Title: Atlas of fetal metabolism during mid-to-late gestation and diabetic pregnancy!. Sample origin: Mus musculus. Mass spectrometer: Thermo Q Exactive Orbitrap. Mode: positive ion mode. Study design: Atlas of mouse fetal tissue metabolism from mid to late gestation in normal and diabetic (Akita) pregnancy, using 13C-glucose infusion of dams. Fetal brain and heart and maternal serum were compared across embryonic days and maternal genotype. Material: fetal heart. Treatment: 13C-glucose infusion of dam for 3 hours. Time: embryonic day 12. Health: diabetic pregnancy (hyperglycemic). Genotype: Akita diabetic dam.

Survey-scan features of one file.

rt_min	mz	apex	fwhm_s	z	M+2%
21.62	303.902	6.8e3	316	-	-
21.62	284.988	5.5e3	233	-	-
21.67	157.028	1.8e4	347	-	-
21.67	453.902	1.1e4	297	-	-
21.67	437.924	4.5e3	52	-	-
21.79	139.029	9.3e3	262	-	-
21.79	294.056	6.3e3	312	-	-
21.85	245.020	6.0e3	309	-	-
21.91	198.017	6.1e3	298	-	-
21.91	201.124	4.9e3	302	-	-
21.91	349.067	4.1e3	100	-	-
21.96	118.006	8.3e3	327	-	-
21.96	254.063	7.0e3	288	-	-
21.96	175.990	5.5e3	298	-	-
21.96	142.052	4.6e3	216	-	-
22.02	173.017	4.1e4	283	-	-
22.02	130.050	8.5e3	402	-	-
22.02	115.076	7.4e3	379	-	-
22.02	199.014	5.2e3	312	-	-
22.02	164.025	4.2e3	86	-	-
22.02	159.102	4.1e3	80	-	-
22.02	187.133	4.0e3	45	-	-
22.08	174.001	4.8e4	309	-	-
22.08	269.004	2.0e4	303	-	-
22.08	79.030	9.0e3	69	-	-
22.08	217.007	7.6e3	298	-	-
22.08	212.075	7.2e3	45	-	-
22.08	281.970	5.3e3	233	-	-
22.08	336.952	4.1e3	35	-	-
22.14	250.994	4.9e4	322	-	-
22.14	215.973	3.1e4	320	-	-
22.14	216.048	1.5e4	316	-	-
22.14	212.986	9.2e3	284	-	-
22.14	282.925	9.0e3	291	-	-
22.14	191.027	6.4e3	269	-	-
22.14	124.041	6.2e3	330	-	-
22.14	138.070	5.3e3	222	-	-
22.14	264.159	4.2e3	69	-	-
22.20	119.040	1.2e5	337	-	-
22.20	156.003	1.8e4	291	-	-
